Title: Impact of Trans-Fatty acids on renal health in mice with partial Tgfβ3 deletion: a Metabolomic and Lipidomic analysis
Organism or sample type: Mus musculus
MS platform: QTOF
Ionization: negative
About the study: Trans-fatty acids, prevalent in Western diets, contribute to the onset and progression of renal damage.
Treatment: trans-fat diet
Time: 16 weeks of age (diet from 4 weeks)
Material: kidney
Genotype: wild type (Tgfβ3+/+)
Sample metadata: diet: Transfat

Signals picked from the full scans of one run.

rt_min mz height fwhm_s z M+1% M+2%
33.52 600.777 1.6e3 8 - - -
33.52 56.944 1.4e3 11 - - -
33.52 569.768 1.4e3 6 - - -
33.52 433.826 1.3e3 22 - - -
33.54 182.898 3.3e3 16 - - -
33.54 207.919 3.2e3 17 - - -
33.54 482.810 3.2e3 7 - - -
33.54 57.951 3.0e3 10 - - -
33.54 305.862 3.0e3 6 - - -
33.54 480.812 2.7e3 8 - - -
33.54 275.904 2.7e3 11 - - -
33.54 583.749 2.6e3 6 - - -
33.54 248.884 2.6e3 9 - - -
33.54 158.939 2.5e3 29 - - -
33.54 435.817 2.5e3 7 - - -
33.54 92.902 2.4e3 15 - - -
33.54 421.838 2.3e3 8 - - -
33.54 439.813 2.3e3 9 - - -
33.54 303.862 2.3e3 22 - - -
33.54 353.856 2.2e3 7 - - -
33.54 120.938 2.2e3 14 - - -
33.54 118.897 2.1e3 9 - - -
33.54 143.936 2.0e3 7 - - -
33.54 347.820 1.9e3 4 - - -
33.54 326.835 1.8e3 12 - - -
33.54 116.898 1.8e3 7 - - -
33.54 148.954 1.8e3 5 - - -
33.54 274.862 1.7e3 44 - - -
33.54 150.962 1.7e3 19 - - -
33.54 585.750 1.6e3 6 - - -
33.54 505.803 1.6e3 8 - - -
33.54 651.736 1.6e3 5 - - -
33.54 478.818 1.6e3 6 - - -
33.54 618.761 1.5e3 13 - - -
33.54 523.777 1.5e3 4 - - -
33.54 90.925 1.5e3 14 - - -
33.54 166.923 1.4e3 12 - - -
33.54 98.938 1.4e3 15 - - -
33.54 750.960 1.3e3 71 - - -
33.54 1115.989 1.3e3 12 - - -
